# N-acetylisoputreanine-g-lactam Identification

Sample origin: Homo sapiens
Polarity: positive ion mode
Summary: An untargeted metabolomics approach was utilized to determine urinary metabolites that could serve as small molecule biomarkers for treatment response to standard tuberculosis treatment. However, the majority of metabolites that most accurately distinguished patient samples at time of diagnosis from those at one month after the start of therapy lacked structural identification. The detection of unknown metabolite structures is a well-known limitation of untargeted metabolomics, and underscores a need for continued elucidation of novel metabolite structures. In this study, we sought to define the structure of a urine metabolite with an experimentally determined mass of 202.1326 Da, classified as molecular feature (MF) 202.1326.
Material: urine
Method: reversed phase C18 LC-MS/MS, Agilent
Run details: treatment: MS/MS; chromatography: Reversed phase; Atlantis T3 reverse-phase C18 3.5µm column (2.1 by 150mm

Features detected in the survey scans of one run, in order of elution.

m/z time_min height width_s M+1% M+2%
157.047 16.02 9.6e3 9 - -
451.119 16.03 1.0e4 17 23 -
281.153 16.04 1.0e4 6 - -
367.102 16.06 2.9e4 8 22 9
702.222 16.06 2.2e4 5 32 11
323.110 16.06 1.6e4 11 - -
300.232 16.07 2.9e4 7 20 -
340.138 16.07 9.8e3 11 - -
351.094 16.08 1.2e4 15 22 -
246.183 16.08 1.0e4 5 - -
510.214 16.10 4.2e4 7 28 7
276.183 16.11 2.1e4 16 18 -
677.189 16.11 1.7e4 13 - -
366.064 16.11 1.3e4 14 - -
262.169 16.12 2.9e4 9 - -
709.126 16.12 1.2e4 13 39 -
441.168 16.13 2.5e4 9 24 -
328.324 16.14 2.9e4 11 - -
345.354 16.14 2.4e4 9 - -
388.371 16.14 2.1e4 9 - -
465.168 16.14 1.4e4 13 33 -
152.296 16.15 1.7e4 9 - -
110.061 16.16 2.7e4 11 - -
328.480 16.16 1.0e4 9 - -
417.174 16.17 1.4e4 7 22 -
407.208 16.18 5.9e4 7 19 5
494.160 16.18 1.2e4 7 28 -
251.145 16.18 1.1e4 13 - -
167.059 16.21 4.7e4 11 10 -
324.106 16.21 2.7e4 9 22 -
226.086 16.22 1.1e4 8 - -
139.052 16.23 6.4e4 9 - -
269.168 16.23 2.6e4 7 - -
293.154 16.23 1.5e4 7 21 -
140.047 16.23 1.2e4 9 - -
274.167 16.24 1.2e4 11 - -
397.221 16.25 4.6e4 8 19 -
152.216 16.27 3.5e4 8 - -
290.368 16.27 1.6e4 7 - -
166.072 16.28 3.1e4 8 - -
298.119 16.28 1.8e4 7 - -
252.095 16.28 1.3e4 9 - -
657.168 16.31 3.7e4 5 31 -
117.071 16.31 3.7e4 10 - -
165.067 16.32 2.5e4 9 - -
115.054 16.32 1.4e4 12 - -
91.055 16.32 1.3e4 9 11 -
217.121 16.33 3.0e4 17 - -
368.221 16.33 1.6e4 9 23 -
198.064 16.33 1.2e4 13 - -
243.209 16.33 1.1e4 9 - -
568.196 16.34 3.3e4 7 30 9
334.190 16.34 1.3e4 7 - -
453.168 16.35 1.4e4 8 29 -
254.138 16.36 1.1e4 8 - -
224.069 16.37 5.1e4 8 12 -
242.097 16.37 4.5e4 9 - -
222.084 16.38 2.3e4 10 - -
219.171 16.38 2.2e4 9 - -
441.180 16.38 1.0e4 7 - -
169.064 16.39 2.9e4 9 - -
130.054 16.39 1.6e4 10 - -
226.119 16.39 1.1e4 8 - -
301.155 16.41 2.1e4 10 - -
94.030 16.41 1.1e4 10 - -
190.111 16.43 3.4e4 8 - -
172.099 16.43 1.2e4 10 - -
200.129 16.45 3.2e4 7 - -
181.134 16.45 1.6e4 14 - -
158.119 16.46 7.3e4 10 10 -
549.255 16.46 2.7e4 11 56 -
330.084 16.47 3.9e4 7 - -
610.289 16.47 1.3e4 15 38 -
141.122 16.47 1.2e4 8 - -
302.140 16.47 1.2e4 8 - -
279.102 16.48 1.5e4 9 20 -
274.168 16.51 5.5e4 9 17 -
365.100 16.51 3.6e4 7 18 -
334.172 16.51 1.2e4 7 23 -
297.112 16.52 7.0e4 10 17 -
136.043 16.52 1.8e4 9 - -
243.116 16.54 1.4e4 6 - -
750.687 16.55 1.1e4 11 116 -
150.093 16.58 4.6e4 9 15 -
261.098 16.58 1.7e4 7 - -
219.169 16.58 1.0e4 5 - -
375.195 16.59 1.2e4 9 27 -
367.101 16.62 6.7e4 9 22 9
323.110 16.62 3.5e4 9 20 8
440.218 16.62 2.2e4 17 - -
384.353 16.62 1.6e4 9 - -
340.137 16.63 2.3e4 13 24 -
767.248 16.63 1.9e4 7 39 19
384.357 16.63 1.7e4 6 - -
290.366 16.64 1.2e4 8 - -
310.180 16.65 6.4e4 8 20 -
295.098 16.66 3.7e4 8 19 -
589.218 16.66 1.4e4 9 36 -
538.134 16.66 1.4e4 12 27 18
159.067 16.67 5.5e4 13 - -
131.118 16.67 1.1e4 9 - -
359.199 16.68 2.0e4 9 - -
359.088 16.68 1.1e4 9 - -
275.132 16.68 1.0e4 9 - -
237.091 16.69 7.1e4 9 15 -
272.236 16.69 1.8e4 9 - -
438.192 16.70 2.2e4 11 27 -
199.084 16.70 1.8e4 7 - -
448.160 16.70 1.1e4 11 25 -
288.150 16.72 1.2e4 7 - -
283.080 16.73 2.0e4 8 14 -
157.055 16.73 1.1e4 7 - -
258.095 16.74 2.4e4 9 - -
302.167 16.74 2.2e4 7 19 -
396.155 16.75 3.0e4 9 21 -
119.072 16.75 2.5e4 12 11 -
101.062 16.76 6.4e4 12 - -
83.046 16.76 1.1e4 15 - -
430.099 16.77 1.2e4 8 - -
204.089 16.77 1.2e4 19 - -
254.065 16.78 1.9e4 8 - -
283.170 16.79 4.4e4 19 18 -
285.148 16.79 2.5e4 6 25 -
164.041 16.79 1.2e4 11 - -
129.059 16.79 1.1e4 21 - -
62.045 16.79 1.0e4 58 - -
115.043 16.80 3.2e4 13 - -
133.051 16.80 1.5e4 13 - -
249.095 16.80 1.3e4 8 - -
116.072 16.80 1.1e4 38 - -
199.111 16.82 3.5e4 6 - -
125.028 16.83 3.8e4 14 - -
236.100 16.83 1.1e4 12 - -
219.173 16.85 1.1e4 19 - -
86.061 16.86 3.3e4 9 - -
355.168 16.86 2.8e4 11 24 -
160.094 16.87 6.2e4 7 - -
178.089 16.87 5.3e4 13 - -
161.072 16.88 2.4e4 7 14 -
272.125 16.88 1.7e4 9 - -
378.212 16.89 1.1e4 7 - -
478.185 16.90 2.7e4 9 24 14
221.093 16.91 3.8e4 32 - -
376.199 16.91 1.8e4 11 - -
113.037 16.93 2.0e4 8 - -
219.091 16.93 1.5e4 10 - -
375.194 16.95 4.9e4 9 - -
277.089 16.97 5.3e4 9 - -
212.120 16.97 1.2e4 10 - -
575.213 16.99 2.4e4 10 26 9
291.108 16.99 1.4e4 14 - -
332.170 16.99 1.4e4 10 25 -
262.097 16.99 1.4e4 11 - -
168.067 16.99 1.0e4 12 - -
95.014 17.00 7.3e4 10 - -
124.042 17.00 7.3e4 13 - -
152.038 17.00 6.6e4 10 - -
170.158 17.00 2.2e4 10 - -
192.030 17.00 1.8e4 11 - -
223.110 17.04 3.5e4 8 13 -
325.191 17.04 3.0e4 9 - -
173.084 17.04 1.3e4 13 - -
357.164 17.07 7.3e4 11 26 8
163.098 17.07 4.4e4 11 12 -
205.120 17.07 3.3e4 11 - -
181.100 17.07 2.1e4 9 - -
344.202 17.07 1.7e4 9 - -
185.081 17.07 1.6e4 11 - -
305.210 17.07 1.2e4 8 - -
85.065 17.07 9.8e3 10 - -
157.088 17.10 2.0e4 9 - -
139.075 17.10 2.0e4 11 - -
299.147 17.10 1.2e4 8 - -
397.220 17.13 4.1e4 9 - -
175.098 17.13 2.3e4 9 - -
650.196 17.16 3.2e4 8 - -
277.197 17.16 3.0e4 11 - -
259.096 17.16 1.9e4 19 - -
610.208 17.16 1.7e4 8 42 -
293.163 17.16 1.3e4 9 - -
334.189 17.19 7.4e4 11 17 -
396.155 17.19 3.4e4 11 - -
543.200 17.19 2.3e4 9 30 27
761.265 17.19 2.1e4 11 41 18
55.055 17.19 1.5e4 15 - -
523.192 17.22 3.5e4 9 30 -
140.071 17.22 2.6e4 9 - -
569.199 17.22 1.5e4 11 37 12
204.092 17.22 1.4e4 9 - -
115.040 17.22 1.2e4 13 - -
190.055 17.22 9.9e3 17 - -
160.046 17.26 6.6e4 13 - -
114.002 17.26 6.1e4 15 - -
595.230 17.26 5.6e4 8 31 10
366.345 17.26 5.3e4 13 - -
533.245 17.26 3.2e4 11 29 -
349.309 17.26 2.8e4 9 - -
298.327 17.26 1.7e4 8 - -
321.095 17.26 1.4e4 9 - -
267.131 17.26 1.4e4 13 - -
